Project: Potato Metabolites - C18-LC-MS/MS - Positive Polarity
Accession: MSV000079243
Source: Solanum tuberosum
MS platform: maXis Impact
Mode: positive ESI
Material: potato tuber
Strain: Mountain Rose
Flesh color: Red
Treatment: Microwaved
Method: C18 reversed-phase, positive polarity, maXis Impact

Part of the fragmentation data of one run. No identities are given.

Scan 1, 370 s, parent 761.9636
| m/z | rel. int. |
|---|---|
| 84.082 | 30 |
| 86.098 | 46 |
| 129.102 | 40 |
| 155.082 | 50 |
| 173.128 | 50 |
| 185.132 | 39 |
| 240.172 | 29 |
| 245.186 | 80 |
| 268.164 | 100 |
| 353.254 | 23 |
| 381.249 | 26 |
| 412.293 | 23 |
| 512.343 | 80 |
| 583.329 | 28 |

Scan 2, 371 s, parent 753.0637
| m/z | rel. int. |
|---|---|
| 120.081 | 92 |
| 129.102 | 51 |
| 136.075 | 26 |
| 166.087 | 96 |
| 193.099 | 58 |
| 217.134 | 100 |
| 240.137 | 27 |
| 245.128 | 89 |
| 265.153 | 77 |
| 344.196 | 30 |
| 509.275 | 34 |
| 686.397 | 31 |
| 744.378 | 51 |
| 744.876 | 35 |

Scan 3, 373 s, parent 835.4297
| m/z | rel. int. |
|---|---|
| 120.082 | 15 |
| 129.103 | 15 |
| 166.087 | 17 |
| 183.113 | 19 |
| 201.124 | 28 |
| 217.133 | 56 |
| 218.138 | 13 |
| 219.150 | 17 |
| 245.128 | 100 |
| 265.154 | 34 |
| 282.180 | 20 |
| 344.196 | 54 |
| 509.275 | 64 |
| 629.814 | 17 |

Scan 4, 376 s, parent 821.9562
| m/z | rel. int. |
|---|---|
| 118.088 | 54 |
| 120.080 | 100 |
| 129.099 | 38 |
| 183.110 | 51 |
| 185.163 | 63 |
| 229.118 | 94 |
| 233.164 | 47 |
| 241.082 | 43 |
| 258.110 | 66 |
| 276.132 | 95 |
| 357.177 | 68 |
| 584.339 | 48 |
| 763.921 | 40 |
| 821.946 | 48 |

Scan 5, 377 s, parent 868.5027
| m/z | rel. int. |
|---|---|
| 116.072 | 7 |
| 120.083 | 4 |
| 129.103 | 4 |
| 136.077 | 3 |
| 185.110 | 3 |
| 187.056 | 3 |
| 187.143 | 4 |
| 197.127 | 3 |
| 217.128 | 3 |
| 229.118 | 4 |
| 819.066 | 3 |
| 853.885 | 3 |
| 866.513 | 5 |
| 868.505 | 100 |

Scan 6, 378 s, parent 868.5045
| m/z | rel. int. |
|---|---|
| 77.045 | 3 |
| 85.031 | 4 |
| 103.058 | 4 |
| 116.072 | 4 |
| 136.075 | 6 |
| 213.210 | 4 |
| 229.129 | 4 |
| 245.129 | 4 |
| 310.201 | 3 |
| 326.165 | 4 |
| 414.311 | 4 |
| 431.176 | 4 |
| 866.485 | 4 |
| 868.503 | 100 |

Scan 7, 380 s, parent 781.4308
| m/z | rel. int. |
|---|---|
| 129.102 | 100 |
| 133.054 | 29 |
| 195.109 | 63 |
| 212.138 | 39 |
| 216.135 | 64 |
| 243.163 | 29 |
| 244.093 | 40 |
| 260.196 | 47 |
| 347.229 | 47 |
| 356.226 | 86 |
| 566.345 | 28 |
| 652.357 | 31 |
| 722.430 | 28 |
| 723.356 | 29 |

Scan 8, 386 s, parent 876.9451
| m/z | rel. int. |
|---|---|
| 200.138 | 26 |
| 211.106 | 26 |
| 228.132 | 100 |
| 260.196 | 26 |
| 261.090 | 26 |
| 301.114 | 25 |
| 315.128 | 24 |
| 357.172 | 26 |
| 400.180 | 24 |
| 542.255 | 22 |
| 673.387 | 92 |
| 674.383 | 22 |
| 772.455 | 54 |
| 773.453 | 21 |

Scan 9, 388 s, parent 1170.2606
| m/z | rel. int. |
|---|---|
| 228.134 | 100 |
| 260.195 | 28 |
| 357.175 | 51 |
| 487.325 | 26 |
| 616.368 | 32 |
| 673.385 | 92 |
| 772.457 | 56 |
| 900.513 | 75 |
| 999.582 | 61 |
| 1000.583 | 27 |
| 1009.462 | 27 |
| 1112.665 | 43 |
| 1168.252 | 33 |
| 1168.591 | 60 |

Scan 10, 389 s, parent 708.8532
| m/z | rel. int. |
|---|---|
| 120.083 | 34 |
| 184.114 | 30 |
| 216.098 | 22 |
| 229.117 | 100 |
| 230.117 | 25 |
| 244.091 | 62 |
| 258.108 | 37 |
| 326.169 | 65 |
| 328.196 | 30 |
| 357.173 | 39 |
| 358.139 | 41 |
| 358.174 | 25 |
| 375.188 | 23 |
| 397.243 | 28 |

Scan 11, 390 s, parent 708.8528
| m/z | rel. int. |
|---|---|
| 118.084 | 37 |
| 120.081 | 64 |
| 165.101 | 31 |
| 183.113 | 35 |
| 216.096 | 41 |
| 229.117 | 100 |
| 230.115 | 37 |
| 241.083 | 31 |
| 244.092 | 89 |
| 276.134 | 73 |
| 326.171 | 71 |
| 357.173 | 46 |
| 358.138 | 37 |
| 425.236 | 30 |

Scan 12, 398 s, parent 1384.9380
| m/z | rel. int. |
|---|---|
| 116.071 | 100 |
| 120.079 | 68 |
| 129.103 | 35 |
| 136.076 | 37 |
| 177.102 | 49 |
| 205.097 | 70 |
| 229.156 | 100 |
| 234.143 | 44 |
| 288.133 | 36 |
| 306.145 | 49 |
| 362.240 | 34 |
| 1346.624 | 30 |
| 1347.579 | 35 |
| 1384.932 | 90 |

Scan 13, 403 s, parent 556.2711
| m/z | rel. int. |
|---|---|
| 86.098 | 39 |
| 120.082 | 38 |
| 185.164 | 100 |
| 244.089 | 26 |
| 325.133 | 44 |
| 361.128 | 23 |
| 363.134 | 36 |
| 374.664 | 33 |
| 375.173 | 30 |
| 410.664 | 20 |
| 411.159 | 26 |
| 467.201 | 26 |
| 525.238 | 20 |
| 541.242 | 23 |

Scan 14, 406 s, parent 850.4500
| m/z | rel. int. |
|---|---|
| 120.081 | 83 |
| 157.133 | 47 |
| 165.103 | 46 |
| 185.129 | 45 |
| 229.119 | 100 |
| 240.102 | 32 |
| 258.109 | 39 |
| 276.131 | 67 |
| 326.169 | 43 |
| 357.173 | 42 |
| 375.187 | 43 |
| 406.178 | 32 |
| 522.248 | 36 |
| 641.330 | 47 |

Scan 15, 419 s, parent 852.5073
| m/z | rel. int. |
|---|---|
| 84.080 | 7 |
| 91.056 | 6 |
| 129.098 | 11 |
| 136.076 | 12 |
| 138.028 | 6 |
| 143.119 | 10 |
| 177.108 | 9 |
| 187.141 | 6 |
| 245.129 | 7 |
| 481.369 | 6 |
| 644.737 | 7 |
| 722.136 | 6 |
| 850.485 | 9 |
| 852.507 | 100 |

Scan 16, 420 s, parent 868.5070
| m/z | rel. int. |
|---|---|
| 86.095 | 13 |
| 117.100 | 10 |
| 129.114 | 13 |
| 136.075 | 15 |
| 142.087 | 10 |
| 168.158 | 11 |
| 177.096 | 11 |
| 216.121 | 11 |
| 228.133 | 11 |
| 605.963 | 14 |
| 644.003 | 13 |
| 701.327 | 11 |
| 830.378 | 10 |
| 868.501 | 100 |

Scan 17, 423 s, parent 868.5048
| m/z | rel. int. |
|---|---|
| 84.045 | 15 |
| 116.069 | 20 |
| 126.077 | 20 |
| 129.101 | 28 |
| 162.091 | 15 |
| 185.164 | 19 |
| 197.141 | 15 |
| 228.135 | 22 |
| 371.782 | 15 |
| 379.307 | 15 |
| 533.161 | 16 |
| 671.140 | 15 |
| 705.969 | 17 |
| 868.504 | 100 |

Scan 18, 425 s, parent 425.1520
| m/z | rel. int. |
|---|---|
| 99.080 | 7 |
| 119.054 | 10 |
| 119.071 | 10 |
| 120.054 | 12 |
| 129.105 | 6 |
| 163.128 | 7 |
| 169.018 | 8 |
| 174.060 | 7 |
| 177.008 | 7 |
| 195.103 | 9 |
| 216.056 | 7 |
| 241.998 | 8 |
| 295.192 | 10 |
| 425.155 | 100 |

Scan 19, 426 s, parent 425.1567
| m/z | rel. int. |
|---|---|
| 84.081 | 10 |
| 98.977 | 13 |
| 111.049 | 10 |
| 122.110 | 13 |
| 162.088 | 9 |
| 164.005 | 7 |
| 173.080 | 12 |
| 187.023 | 8 |
| 222.002 | 7 |
| 237.136 | 14 |
| 266.943 | 10 |
| 359.256 | 9 |
| 379.980 | 11 |
| 425.156 | 100 |

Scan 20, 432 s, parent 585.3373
| m/z | rel. int. |
|---|---|
| 84.085 | 7 |
| 86.099 | 6 |
| 112.107 | 5 |
| 123.118 | 17 |
| 136.074 | 10 |
| 143.956 | 5 |
| 159.067 | 23 |
| 216.123 | 100 |
| 217.128 | 14 |
| 218.130 | 7 |
| 242.139 | 13 |
| 371.217 | 8 |
| 558.025 | 6 |
| 585.332 | 21 |

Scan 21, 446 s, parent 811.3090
| m/z | rel. int. |
|---|---|
| 409.159 | 8 |
| 425.136 | 100 |
| 426.139 | 22 |
| 427.137 | 14 |

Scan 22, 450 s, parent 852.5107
| m/z | rel. int. |
|---|---|
| 113.069 | 15 |
| 115.078 | 11 |
| 129.103 | 14 |
| 195.970 | 12 |
| 309.148 | 14 |
| 329.053 | 11 |
| 357.243 | 13 |
| 377.925 | 14 |
| 409.171 | 12 |
| 410.749 | 11 |
| 623.029 | 12 |
| 642.986 | 11 |
| 850.487 | 12 |
| 852.505 | 100 |

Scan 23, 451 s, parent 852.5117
| m/z | rel. int. |
|---|---|
| 86.099 | 11 |
| 98.063 | 12 |
| 129.102 | 10 |
| 181.140 | 10 |
| 209.026 | 10 |
| 217.147 | 10 |
| 308.250 | 10 |
| 370.192 | 10 |
| 409.150 | 11 |
| 687.599 | 10 |
| 803.820 | 10 |
| 849.956 | 12 |
| 850.084 | 13 |
| 852.512 | 100 |

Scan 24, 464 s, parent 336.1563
| m/z | rel. int. |
|---|---|
| 96.079 | 11 |
| 97.062 | 7 |
| 107.082 | 7 |
| 123.116 | 13 |
| 124.112 | 59 |
| 125.118 | 13 |
| 126.126 | 7 |
| 136.053 | 100 |
| 137.053 | 7 |
| 138.048 | 22 |
| 150.009 | 7 |
| 237.007 | 7 |
| 242.139 | 8 |
| 313.212 | 6 |

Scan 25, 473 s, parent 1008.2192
| m/z | rel. int. |
|---|---|
| 86.095 | 5 |
| 186.090 | 7 |
| 197.971 | 5 |
| 331.133 | 5 |
| 387.195 | 5 |
| 409.176 | 13 |
| 620.798 | 6 |
| 620.884 | 7 |
| 622.029 | 100 |
| 622.122 | 5 |
| 623.036 | 20 |
| 792.080 | 5 |
| 803.024 | 5 |
| 962.459 | 5 |

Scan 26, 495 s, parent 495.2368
| m/z | rel. int. |
|---|---|
| 169.145 | 10 |
| 177.097 | 10 |
| 184.074 | 12 |
| 222.026 | 10 |
| 229.061 | 9 |
| 240.905 | 9 |
| 268.926 | 9 |
| 270.922 | 9 |
| 274.184 | 10 |
| 290.050 | 10 |
| 296.256 | 11 |
| 350.920 | 12 |
| 456.013 | 9 |
| 495.234 | 100 |

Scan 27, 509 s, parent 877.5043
| m/z | rel. int. |
|---|---|
| 86.099 | 7 |
| 129.103 | 5 |
| 146.030 | 5 |
| 175.153 | 6 |
| 279.002 | 5 |
| 282.143 | 5 |
| 344.214 | 6 |
| 370.192 | 5 |
| 371.157 | 5 |
| 456.905 | 5 |
| 458.096 | 6 |
| 669.842 | 5 |
| 778.086 | 6 |
| 877.504 | 100 |

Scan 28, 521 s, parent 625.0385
| m/z | rel. int. |
|---|---|
| 269.938 | 2 |
| 289.943 | 2 |
| 331.951 | 4 |
| 351.956 | 3 |
| 393.970 | 3 |
| 415.973 | 3 |
| 455.986 | 5 |
| 475.995 | 5 |
| 477.988 | 6 |
| 540.006 | 17 |
| 541.004 | 4 |
| 558.017 | 5 |
| 622.029 | 100 |
| 623.031 | 34 |

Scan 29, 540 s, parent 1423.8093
| m/z | rel. int. |
|---|---|
| 162.079 | 12 |
| 261.033 | 12 |
| 280.253 | 12 |
| 413.138 | 12 |
| 534.631 | 12 |
| 598.139 | 40 |
| 664.626 | 100 |
| 665.624 | 24 |
| 666.623 | 12 |
| 744.204 | 13 |
| 760.188 | 13 |
| 992.616 | 13 |
| 1261.752 | 36 |
| 1263.753 | 12 |

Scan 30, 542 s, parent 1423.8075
| m/z | rel. int. |
|---|---|
| 107.965 | 15 |
| 149.973 | 12 |
| 162.078 | 17 |
| 261.040 | 35 |
| 280.289 | 22 |
| 325.116 | 20 |
| 595.991 | 13 |
| 598.138 | 24 |
| 646.630 | 16 |
| 664.622 | 100 |
| 665.626 | 62 |
| 1261.743 | 18 |
| 1262.811 | 15 |
| 1263.765 | 20 |

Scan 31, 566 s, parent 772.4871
| m/z | rel. int. |
|---|---|
| 97.032 | 12 |
| 146.032 | 11 |
| 162.082 | 10 |
| 183.104 | 7 |
| 186.216 | 7 |
| 269.986 | 7 |
| 336.281 | 7 |
| 457.772 | 7 |
| 489.341 | 7 |
| 567.885 | 8 |
| 622.038 | 6 |
| 651.617 | 11 |
| 742.647 | 8 |
| 772.490 | 100 |

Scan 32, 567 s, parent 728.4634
| m/z | rel. int. |
|---|---|
| 165.099 | 9 |
| 178.120 | 7 |
| 199.058 | 9 |
| 265.176 | 10 |
| 280.110 | 8 |
| 293.248 | 8 |
| 318.183 | 9 |
| 407.010 | 12 |
| 486.197 | 7 |
| 532.702 | 8 |
| 622.027 | 13 |
| 650.608 | 13 |
| 725.174 | 9 |
| 728.461 | 100 |

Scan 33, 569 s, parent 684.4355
| m/z | rel. int. |
|---|---|
| 166.089 | 9 |
| 167.113 | 7 |
| 175.013 | 7 |
| 204.131 | 7 |
| 280.259 | 8 |
| 291.938 | 7 |
| 436.213 | 9 |
| 527.291 | 10 |
| 540.017 | 11 |
| 606.242 | 13 |
| 622.027 | 65 |
| 623.030 | 25 |
| 667.903 | 7 |
| 684.435 | 100 |

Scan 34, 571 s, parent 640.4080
| m/z | rel. int. |
|---|---|
| 88.049 | 10 |
| 120.084 | 7 |
| 126.058 | 12 |
| 137.005 | 11 |
| 139.065 | 7 |
| 142.057 | 7 |
| 143.113 | 8 |
| 144.063 | 8 |
| 146.018 | 7 |
| 186.083 | 7 |
| 280.266 | 7 |
| 621.464 | 8 |
| 636.599 | 13 |
| 640.410 | 100 |

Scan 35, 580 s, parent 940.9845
| m/z | rel. int. |
|---|---|
| 144.063 | 33 |
| 162.077 | 46 |
| 261.031 | 27 |
| 294.124 | 19 |
| 306.125 | 17 |
| 324.129 | 56 |
| 440.418 | 16 |
| 470.421 | 17 |
| 486.176 | 40 |
| 536.504 | 21 |
| 598.145 | 16 |
| 664.623 | 100 |
| 665.625 | 66 |
| 760.190 | 36 |

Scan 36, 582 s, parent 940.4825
| m/z | rel. int. |
|---|---|
| 109.123 | 16 |
| 162.075 | 24 |
| 204.085 | 14 |
| 261.037 | 23 |
| 298.276 | 14 |
| 324.129 | 42 |
| 486.179 | 31 |
| 536.516 | 15 |
| 598.140 | 21 |
| 664.622 | 100 |
| 665.626 | 36 |
| 666.618 | 19 |
| 760.189 | 26 |
| 922.239 | 28 |

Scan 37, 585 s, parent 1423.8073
| m/z | rel. int. |
|---|---|
| 116.068 | 12 |
| 144.066 | 12 |
| 146.013 | 10 |
| 162.073 | 22 |
| 261.038 | 21 |
| 280.266 | 10 |
| 598.134 | 15 |
| 664.619 | 100 |
| 665.629 | 44 |
| 742.205 | 13 |
| 760.198 | 22 |
| 762.251 | 11 |
| 1261.760 | 18 |
| 1423.821 | 19 |

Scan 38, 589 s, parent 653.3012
| m/z | rel. int. |
|---|---|
| 144.083 | 10 |
| 147.077 | 10 |
| 165.092 | 19 |
| 170.952 | 10 |
| 204.083 | 10 |
| 409.082 | 10 |
| 499.185 | 11 |
| 541.174 | 44 |
| 542.184 | 13 |
| 552.263 | 10 |
| 596.227 | 10 |
| 597.235 | 32 |
| 598.229 | 20 |
| 653.301 | 100 |

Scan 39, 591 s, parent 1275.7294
| m/z | rel. int. |
|---|---|
| 115.040 | 10 |
| 138.049 | 15 |
| 167.082 | 10 |
| 186.078 | 15 |
| 204.085 | 46 |
| 280.268 | 9 |
| 298.283 | 11 |
| 636.591 | 100 |
| 637.595 | 51 |
| 638.605 | 16 |
| 948.398 | 10 |
| 1073.670 | 13 |
| 1114.558 | 10 |
| 1215.597 | 11 |

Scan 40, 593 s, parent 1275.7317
| m/z | rel. int. |
|---|---|
| 127.059 | 10 |
| 162.086 | 9 |
| 163.059 | 11 |
| 186.088 | 11 |
| 460.052 | 9 |
| 619.571 | 11 |
| 623.037 | 10 |
| 636.596 | 100 |
| 637.595 | 45 |
| 638.603 | 29 |
| 639.604 | 12 |
| 665.631 | 11 |
| 682.623 | 11 |
| 772.191 | 12 |

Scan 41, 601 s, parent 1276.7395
| m/z | rel. int. |
|---|---|
| 116.085 | 8 |
| 168.064 | 8 |
| 186.078 | 17 |
| 204.087 | 14 |
| 206.090 | 9 |
| 217.059 | 9 |
| 261.040 | 10 |
| 277.109 | 8 |
| 298.279 | 8 |
| 636.593 | 100 |
| 637.592 | 42 |
| 638.599 | 20 |
| 639.664 | 9 |
| 886.820 | 8 |

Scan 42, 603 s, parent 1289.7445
| m/z | rel. int. |
|---|---|
| 97.103 | 14 |
| 138.051 | 11 |
| 204.089 | 15 |
| 264.238 | 13 |
| 280.262 | 14 |
| 298.272 | 15 |
| 479.821 | 11 |
| 650.610 | 100 |
| 651.613 | 44 |
| 652.613 | 15 |
| 654.932 | 11 |
| 1087.703 | 13 |
| 1169.354 | 11 |
| 1226.601 | 13 |

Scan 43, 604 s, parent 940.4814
| m/z | rel. int. |
|---|---|
| 162.076 | 63 |
| 261.038 | 20 |
| 280.262 | 15 |
| 298.279 | 12 |
| 324.128 | 48 |
| 325.129 | 14 |
| 450.147 | 13 |
| 486.181 | 38 |
| 487.190 | 13 |
| 618.222 | 21 |
| 664.623 | 100 |
| 665.630 | 56 |
| 760.198 | 15 |
| 922.242 | 17 |

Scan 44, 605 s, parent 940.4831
| m/z | rel. int. |
|---|---|
| 84.041 | 11 |
| 91.042 | 11 |
| 103.041 | 12 |
| 144.063 | 11 |
| 162.076 | 63 |
| 298.272 | 13 |
| 306.120 | 14 |
| 324.128 | 48 |
| 486.177 | 43 |
| 664.625 | 100 |
| 665.625 | 65 |
| 665.733 | 11 |
| 760.199 | 14 |
| 922.245 | 13 |

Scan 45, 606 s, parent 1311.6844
| m/z | rel. int. |
|---|---|
| 145.047 | 7 |
| 162.076 | 41 |
| 261.037 | 13 |
| 263.240 | 7 |
| 306.113 | 10 |
| 437.070 | 7 |
| 552.497 | 100 |
| 553.500 | 56 |
| 598.136 | 24 |
| 760.190 | 12 |
| 988.585 | 8 |
| 1149.620 | 16 |
| 1150.630 | 13 |
| 1311.676 | 16 |

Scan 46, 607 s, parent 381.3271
| m/z | rel. int. |
|---|---|
| 111.036 | 28 |
| 113.017 | 12 |
| 125.081 | 12 |
| 127.032 | 25 |
| 129.047 | 32 |
| 130.053 | 19 |
| 131.028 | 12 |
| 131.043 | 27 |
| 145.045 | 26 |
| 310.313 | 10 |
| 363.323 | 51 |
| 366.296 | 14 |
| 368.064 | 10 |
| 381.329 | 100 |

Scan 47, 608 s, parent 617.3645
| m/z | rel. int. |
|---|---|
| 80.978 | 35 |
| 84.047 | 36 |
| 162.072 | 66 |
| 261.044 | 39 |
| 269.940 | 32 |
| 298.271 | 45 |
| 375.979 | 39 |
| 393.972 | 62 |
| 415.972 | 51 |
| 475.998 | 45 |
| 476.969 | 36 |
| 477.983 | 41 |
| 540.007 | 100 |
| 558.008 | 98 |

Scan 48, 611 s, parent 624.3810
| m/z | rel. int. |
|---|---|
| 331.951 | 2 |
| 351.961 | 3 |
| 393.969 | 4 |
| 413.977 | 3 |
| 415.972 | 2 |
| 455.984 | 3 |
| 475.992 | 4 |
| 477.989 | 9 |
| 540.006 | 14 |
| 541.006 | 3 |
| 558.017 | 5 |
| 622.029 | 100 |

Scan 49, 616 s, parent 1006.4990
| m/z | rel. int. |
|---|---|
| 82.948 | 16 |
| 133.047 | 20 |
| 162.078 | 63 |
| 163.060 | 25 |
| 199.064 | 14 |
| 261.039 | 21 |
| 306.123 | 15 |
| 324.128 | 26 |
| 486.180 | 27 |
| 598.135 | 22 |
| 664.622 | 100 |
| 665.632 | 27 |
| 760.182 | 37 |
| 922.240 | 22 |

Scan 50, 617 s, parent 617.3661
| m/z | rel. int. |
|---|---|
| 97.032 | 26 |
| 110.033 | 30 |
| 122.099 | 26 |
| 162.074 | 35 |
| 167.023 | 24 |
| 261.036 | 81 |
| 289.956 | 28 |
| 299.282 | 30 |
| 353.950 | 32 |
| 415.963 | 32 |
| 475.992 | 23 |
| 477.986 | 32 |
| 540.016 | 100 |
| 558.028 | 26 |

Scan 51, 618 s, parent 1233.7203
| m/z | rel. int. |
|---|---|
| 162.076 | 9 |
| 261.036 | 19 |
| 263.256 | 8 |
| 295.110 | 8 |
| 324.128 | 13 |
| 437.069 | 8 |
| 486.167 | 10 |
| 598.141 | 11 |
| 619.587 | 9 |
| 636.587 | 100 |
| 637.591 | 69 |
| 638.590 | 14 |
| 665.619 | 15 |
| 1233.732 | 19 |

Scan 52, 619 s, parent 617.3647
| m/z | rel. int. |
|---|---|
| 85.104 | 41 |
| 98.986 | 39 |
| 162.076 | 68 |
| 261.035 | 86 |
| 289.944 | 43 |
| 291.239 | 36 |
| 299.277 | 40 |
| 331.946 | 40 |
| 333.946 | 36 |
| 455.990 | 44 |
| 476.005 | 40 |
| 477.992 | 77 |
| 540.000 | 100 |
| 558.018 | 75 |

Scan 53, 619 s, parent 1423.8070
| m/z | rel. int. |
|---|---|
| 162.075 | 18 |
| 166.084 | 11 |
| 204.083 | 13 |
| 261.034 | 29 |
| 438.080 | 12 |
| 439.888 | 11 |
| 598.139 | 38 |
| 664.619 | 100 |
| 665.624 | 65 |
| 923.144 | 11 |
| 995.305 | 12 |
| 1261.759 | 16 |
| 1263.743 | 10 |
| 1423.798 | 20 |

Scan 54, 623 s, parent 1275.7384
| m/z | rel. int. |
|---|---|
| 168.061 | 9 |
| 186.079 | 9 |
| 204.086 | 24 |
| 261.029 | 9 |
| 298.287 | 9 |
| 324.130 | 10 |
| 621.574 | 8 |
| 636.591 | 100 |
| 637.592 | 54 |
| 638.602 | 13 |
| 639.596 | 8 |
| 664.625 | 8 |
| 896.613 | 8 |
| 1206.443 | 8 |

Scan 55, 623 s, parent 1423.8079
| m/z | rel. int. |
|---|---|
| 162.073 | 14 |
| 163.066 | 10 |
| 261.037 | 45 |
| 306.122 | 11 |
| 324.133 | 10 |
| 598.136 | 32 |
| 664.624 | 100 |
| 665.623 | 38 |
| 666.635 | 19 |
| 760.189 | 18 |
| 1261.774 | 10 |
| 1262.752 | 9 |
| 1263.761 | 14 |
| 1423.815 | 18 |

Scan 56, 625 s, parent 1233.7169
| m/z | rel. int. |
|---|---|
| 162.078 | 16 |
| 163.063 | 6 |
| 261.033 | 24 |
| 263.232 | 5 |
| 280.263 | 18 |
| 437.064 | 6 |
| 598.139 | 12 |
| 618.687 | 6 |
| 619.579 | 6 |
| 636.587 | 100 |
| 637.592 | 31 |
| 637.804 | 6 |
| 638.604 | 9 |
| 1233.726 | 28 |

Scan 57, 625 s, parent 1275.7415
| m/z | rel. int. |
|---|---|
| 133.052 | 8 |
| 186.078 | 11 |
| 204.086 | 35 |
| 261.036 | 8 |
| 280.273 | 13 |
| 281.292 | 7 |
| 618.600 | 8 |
| 636.592 | 100 |
| 637.596 | 36 |
| 638.611 | 12 |
| 639.611 | 8 |
| 664.621 | 10 |
| 665.605 | 7 |
| 992.146 | 7 |

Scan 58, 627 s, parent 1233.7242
| m/z | rel. int. |
|---|---|
| 162.080 | 25 |
| 163.056 | 7 |
| 163.080 | 12 |
| 261.033 | 20 |
| 449.135 | 8 |
| 598.141 | 23 |
| 599.130 | 17 |
| 636.592 | 100 |
| 637.593 | 71 |
| 638.599 | 14 |
| 650.648 | 9 |
| 664.623 | 12 |
| 787.443 | 7 |
| 1233.715 | 23 |

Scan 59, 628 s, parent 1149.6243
| m/z | rel. int. |
|---|---|
| 162.076 | 14 |
| 163.074 | 3 |
| 261.037 | 18 |
| 263.237 | 3 |
| 280.264 | 3 |
| 281.273 | 3 |
| 298.272 | 5 |
| 552.497 | 100 |
| 553.501 | 52 |
| 554.507 | 12 |
| 598.136 | 14 |
| 599.139 | 3 |
| 600.137 | 4 |
| 1149.628 | 24 |

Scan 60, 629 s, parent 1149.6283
| m/z | rel. int. |
|---|---|
| 162.076 | 11 |
| 261.037 | 15 |
| 280.261 | 3 |
| 298.270 | 6 |
| 437.074 | 3 |
| 534.489 | 3 |
| 552.499 | 100 |
| 553.500 | 39 |
| 554.507 | 6 |
| 598.136 | 13 |
| 599.142 | 3 |
| 1149.627 | 13 |

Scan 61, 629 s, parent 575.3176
| m/z | rel. int. |
|---|---|
| 85.034 | 15 |
| 144.067 | 25 |
| 147.118 | 19 |
| 162.078 | 66 |
| 163.072 | 16 |
| 261.036 | 100 |
| 262.251 | 32 |
| 272.259 | 15 |
| 280.258 | 25 |
| 298.272 | 43 |
| 299.275 | 16 |
| 534.481 | 17 |
| 552.499 | 70 |
| 553.492 | 35 |

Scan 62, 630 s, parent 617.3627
| m/z | rel. int. |
|---|---|
| 85.040 | 23 |
| 90.068 | 27 |
| 124.003 | 26 |
| 162.077 | 62 |
| 163.088 | 20 |
| 261.034 | 38 |
| 272.939 | 23 |
| 280.260 | 53 |
| 353.967 | 18 |
| 415.965 | 22 |
| 475.996 | 34 |
| 477.989 | 21 |
| 540.002 | 100 |
| 558.017 | 30 |

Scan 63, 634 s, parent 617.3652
| m/z | rel. int. |
|---|---|
| 99.048 | 28 |
| 123.101 | 25 |
| 127.040 | 27 |
| 162.076 | 74 |
| 248.976 | 35 |
| 261.035 | 64 |
| 289.946 | 27 |
| 298.271 | 49 |
| 393.977 | 71 |
| 475.993 | 28 |
| 477.993 | 76 |
| 493.997 | 25 |
| 540.002 | 100 |
| 558.020 | 29 |

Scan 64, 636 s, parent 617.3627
| m/z | rel. int. |
|---|---|
| 96.050 | 22 |
| 109.033 | 31 |
| 162.073 | 100 |
| 163.080 | 23 |
| 261.036 | 59 |
| 262.250 | 26 |
| 290.938 | 21 |
| 331.978 | 24 |
| 393.964 | 25 |
| 413.977 | 30 |
| 415.973 | 32 |
| 477.990 | 22 |
| 540.004 | 95 |
| 558.015 | 53 |

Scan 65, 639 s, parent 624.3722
| m/z | rel. int. |
|---|---|
| 289.943 | 2 |
| 331.952 | 3 |
| 351.955 | 2 |
| 373.962 | 2 |
| 393.971 | 7 |
| 413.976 | 4 |
| 415.973 | 3 |
| 455.985 | 3 |
| 475.993 | 4 |
| 477.988 | 8 |
| 540.005 | 16 |
| 541.005 | 3 |
| 558.015 | 7 |
| 622.029 | 100 |

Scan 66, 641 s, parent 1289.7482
| m/z | rel. int. |
|---|---|
| 138.056 | 12 |
| 163.143 | 11 |
| 182.085 | 13 |
| 204.083 | 10 |
| 237.108 | 9 |
| 239.275 | 9 |
| 265.098 | 10 |
| 325.126 | 9 |
| 370.391 | 13 |
| 650.607 | 100 |
| 651.614 | 71 |
| 652.605 | 30 |
| 692.016 | 9 |
| 846.678 | 9 |

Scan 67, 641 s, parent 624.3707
| m/z | rel. int. |
|---|---|
| 289.942 | 2 |
| 329.960 | 2 |
| 331.953 | 3 |
| 351.959 | 2 |
| 393.969 | 6 |
| 413.976 | 3 |
| 415.970 | 4 |
| 455.987 | 3 |
| 475.993 | 5 |
| 477.988 | 5 |
| 540.005 | 15 |
| 541.006 | 4 |
| 558.017 | 6 |
| 622.029 | 100 |

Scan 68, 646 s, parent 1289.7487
| m/z | rel. int. |
|---|---|
| 98.059 | 11 |
| 162.074 | 10 |
| 168.060 | 8 |
| 186.070 | 9 |
| 204.084 | 16 |
| 250.245 | 8 |
| 298.277 | 8 |
| 650.609 | 100 |
| 650.791 | 7 |
| 651.609 | 42 |
| 652.608 | 11 |
| 653.606 | 7 |
| 655.576 | 7 |
| 679.644 | 8 |

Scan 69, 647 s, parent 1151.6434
| m/z | rel. int. |
|---|---|
| 162.076 | 12 |
| 261.038 | 13 |
| 286.733 | 6 |
| 300.292 | 7 |
| 537.494 | 7 |
| 553.539 | 6 |
| 554.512 | 100 |
| 554.795 | 6 |
| 555.515 | 61 |
| 556.524 | 13 |
| 598.133 | 14 |
| 599.138 | 9 |
| 1014.345 | 6 |
| 1151.642 | 27 |

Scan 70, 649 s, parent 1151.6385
| m/z | rel. int. |
|---|---|
| 162.072 | 25 |
| 261.034 | 29 |
| 300.299 | 17 |
| 459.055 | 9 |
| 553.508 | 11 |
| 554.513 | 100 |
| 555.515 | 52 |
| 556.522 | 13 |
| 598.133 | 29 |
| 599.142 | 10 |
| 652.632 | 9 |
| 664.615 | 10 |
| 674.780 | 9 |
| 1151.643 | 19 |

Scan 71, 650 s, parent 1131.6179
| m/z | rel. int. |
|---|---|
| 162.076 | 19 |
| 261.037 | 24 |
| 262.252 | 40 |
| 263.252 | 7 |
| 516.476 | 39 |
| 517.480 | 14 |
| 534.487 | 100 |
| 535.490 | 33 |
| 536.491 | 7 |
| 598.138 | 33 |
| 599.138 | 7 |
| 952.538 | 11 |
| 953.549 | 6 |
| 1131.621 | 20 |

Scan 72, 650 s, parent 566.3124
| m/z | rel. int. |
|---|---|
| 105.072 | 11 |
| 109.029 | 9 |
| 126.063 | 10 |
| 144.065 | 12 |
| 162.076 | 25 |
| 261.036 | 19 |
| 262.252 | 100 |
| 263.257 | 17 |
| 282.280 | 10 |
| 310.305 | 9 |
| 350.307 | 19 |
| 516.476 | 39 |
| 517.484 | 13 |
| 534.490 | 15 |

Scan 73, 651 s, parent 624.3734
| m/z | rel. int. |
|---|---|
| 289.940 | 2 |
| 331.953 | 2 |
| 351.963 | 2 |
| 353.955 | 2 |
| 393.970 | 4 |
| 413.977 | 3 |
| 415.973 | 2 |
| 455.989 | 3 |
| 475.995 | 5 |
| 477.988 | 6 |
| 540.006 | 13 |
| 541.005 | 3 |
| 558.015 | 6 |
| 622.029 | 100 |

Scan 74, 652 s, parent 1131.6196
| m/z | rel. int. |
|---|---|
| 162.076 | 45 |
| 261.034 | 40 |
| 262.252 | 32 |
| 263.256 | 9 |
| 516.478 | 58 |
| 517.480 | 27 |
| 518.487 | 8 |
| 534.489 | 100 |
| 535.491 | 42 |
| 536.492 | 13 |
| 598.138 | 35 |
| 952.536 | 14 |
| 953.546 | 11 |
| 1131.615 | 29 |

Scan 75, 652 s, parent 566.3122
| m/z | rel. int. |
|---|---|
| 94.070 | 12 |
| 109.029 | 11 |
| 109.104 | 13 |
| 127.037 | 16 |
| 144.069 | 12 |
| 162.075 | 42 |
| 261.039 | 22 |
| 262.251 | 100 |
| 263.257 | 30 |
| 282.278 | 23 |
| 486.464 | 16 |
| 498.468 | 11 |
| 516.474 | 51 |
| 517.481 | 23 |

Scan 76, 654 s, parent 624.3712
| m/z | rel. int. |
|---|---|
| 274.930 | 2 |
| 393.968 | 7 |
| 413.977 | 3 |
| 415.971 | 2 |
| 455.987 | 4 |
| 457.981 | 2 |
| 475.994 | 4 |
| 477.988 | 9 |
| 540.006 | 13 |
| 558.018 | 5 |
| 622.029 | 100 |

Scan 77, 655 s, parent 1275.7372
| m/z | rel. int. |
|---|---|
| 90.057 | 9 |
| 104.073 | 11 |
| 168.063 | 10 |
| 186.080 | 15 |
| 204.083 | 23 |
| 261.033 | 11 |
| 398.374 | 10 |
| 635.596 | 12 |
| 636.594 | 100 |
| 637.596 | 56 |
| 638.597 | 37 |
| 639.618 | 15 |
| 640.132 | 8 |
| 640.624 | 10 |

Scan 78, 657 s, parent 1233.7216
| m/z | rel. int. |
|---|---|
| 133.056 | 7 |
| 146.054 | 5 |
| 162.077 | 21 |
| 204.090 | 6 |
| 261.036 | 15 |
| 263.231 | 5 |
| 299.272 | 5 |
| 598.134 | 23 |
| 599.131 | 10 |
| 636.592 | 100 |
| 637.594 | 47 |
| 638.598 | 16 |
| 639.616 | 5 |
| 1233.716 | 19 |

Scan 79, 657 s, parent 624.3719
| m/z | rel. int. |
|---|---|
| 331.955 | 2 |
| 393.969 | 3 |
| 413.975 | 3 |
| 415.967 | 2 |
| 455.984 | 3 |
| 475.994 | 5 |
| 477.988 | 6 |
| 540.005 | 18 |
| 541.006 | 4 |
| 558.017 | 5 |
| 622.029 | 100 |

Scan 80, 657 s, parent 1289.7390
| m/z | rel. int. |
|---|---|
| 138.054 | 10 |
| 162.083 | 9 |
| 204.085 | 13 |
| 280.258 | 7 |
| 459.182 | 8 |
| 576.102 | 8 |
| 650.606 | 100 |
| 651.613 | 38 |
| 652.613 | 9 |
| 653.604 | 7 |
| 658.216 | 7 |
| 664.603 | 9 |
| 673.603 | 7 |
| 712.900 | 7 |

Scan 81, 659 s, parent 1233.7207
| m/z | rel. int. |
|---|---|
| 144.069 | 9 |
| 162.077 | 20 |
| 261.036 | 17 |
| 298.270 | 8 |
| 338.104 | 7 |
| 437.065 | 6 |
| 598.140 | 23 |
| 599.137 | 8 |
| 618.591 | 6 |
| 636.593 | 100 |
| 637.593 | 48 |
| 638.601 | 24 |
| 664.609 | 5 |
| 1233.723 | 17 |

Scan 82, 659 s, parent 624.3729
| m/z | rel. int. |
|---|---|
| 331.952 | 2 |
| 393.968 | 4 |
| 413.977 | 3 |
| 415.974 | 3 |
| 455.986 | 2 |
| 475.992 | 3 |
| 477.988 | 5 |
| 540.006 | 16 |
| 541.007 | 3 |
| 558.018 | 5 |
| 622.029 | 100 |

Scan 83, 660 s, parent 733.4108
| m/z | rel. int. |
|---|---|
| 97.032 | 15 |
| 138.056 | 49 |
| 144.067 | 14 |
| 168.065 | 32 |
| 186.075 | 32 |
| 204.086 | 26 |
| 261.041 | 16 |
| 263.235 | 13 |
| 298.268 | 16 |
| 651.609 | 14 |
| 654.065 | 26 |
| 664.625 | 100 |
| 665.621 | 46 |
| 666.626 | 24 |

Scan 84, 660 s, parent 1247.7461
| m/z | rel. int. |
|---|---|
| 144.068 | 9 |
| 145.046 | 10 |
| 163.062 | 9 |
| 261.038 | 20 |
| 262.039 | 11 |
| 298.277 | 13 |
| 508.092 | 10 |
| 580.137 | 11 |
| 598.138 | 22 |
| 599.122 | 9 |
| 650.609 | 100 |
| 651.610 | 66 |
| 652.615 | 17 |
| 665.627 | 10 |

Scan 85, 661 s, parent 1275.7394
| m/z | rel. int. |
|---|---|
| 126.054 | 12 |
| 138.055 | 12 |
| 169.070 | 9 |
| 186.084 | 11 |
| 204.092 | 27 |
| 261.040 | 10 |
| 280.263 | 12 |
| 618.583 | 13 |
| 636.591 | 100 |
| 637.595 | 50 |
| 638.600 | 26 |
| 639.608 | 12 |
| 665.605 | 10 |
| 1009.236 | 10 |

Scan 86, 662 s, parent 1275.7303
| m/z | rel. int. |
|---|---|
| 160.109 | 8 |
| 168.078 | 9 |
| 186.076 | 18 |
| 204.084 | 18 |
| 261.037 | 12 |
| 265.156 | 10 |
| 280.270 | 8 |
| 618.074 | 9 |
| 618.575 | 10 |
| 619.573 | 10 |
| 636.594 | 100 |
| 637.595 | 45 |
| 638.600 | 14 |
| 854.536 | 9 |

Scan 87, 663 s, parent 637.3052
| m/z | rel. int. |
|---|---|
| 147.117 | 11 |
| 239.046 | 6 |
| 295.108 | 3 |
| 337.023 | 37 |
| 338.025 | 6 |
| 393.084 | 39 |
| 394.090 | 6 |
| 469.116 | 9 |
| 525.179 | 39 |
| 526.183 | 10 |
| 581.243 | 100 |
| 582.245 | 35 |
| 583.248 | 7 |
| 637.305 | 34 |

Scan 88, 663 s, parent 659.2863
| m/z | rel. int. |
|---|---|
| 247.219 | 2 |
| 337.020 | 2 |
| 391.160 | 2 |
| 393.087 | 2 |
| 526.180 | 2 |
| 527.180 | 2 |
| 581.259 | 2 |
| 582.245 | 3 |
| 583.245 | 7 |
| 584.246 | 2 |
| 585.249 | 2 |
| 639.311 | 5 |
| 640.323 | 3 |
| 659.287 | 100 |

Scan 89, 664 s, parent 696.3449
| m/z | rel. int. |
|---|---|
| 337.025 | 4 |
| 338.027 | 3 |
| 393.082 | 9 |
| 525.178 | 14 |
| 526.194 | 2 |
| 581.157 | 4 |
| 581.242 | 43 |
| 582.244 | 13 |
| 583.252 | 4 |
| 637.303 | 32 |
| 638.309 | 10 |
| 639.311 | 5 |
| 659.285 | 100 |
| 660.291 | 4 |

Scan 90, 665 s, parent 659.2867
| m/z | rel. int. |
|---|---|
| 97.026 | 2 |
| 144.074 | 2 |
| 147.125 | 4 |
| 164.023 | 3 |
| 338.021 | 3 |
| 394.080 | 3 |
| 395.105 | 3 |
| 527.191 | 5 |
| 583.239 | 3 |
| 584.240 | 3 |
| 638.329 | 3 |
| 639.302 | 3 |
| 640.305 | 3 |
| 659.285 | 100 |

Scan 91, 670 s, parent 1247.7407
| m/z | rel. int. |
|---|---|
| 127.043 | 14 |
| 162.076 | 15 |
| 261.040 | 13 |
| 365.106 | 10 |
| 598.138 | 16 |
| 606.120 | 11 |
| 650.608 | 100 |
| 650.762 | 13 |
| 651.609 | 55 |
| 652.620 | 29 |
| 665.623 | 12 |
| 948.440 | 12 |
| 1073.846 | 11 |
| 1247.739 | 26 |
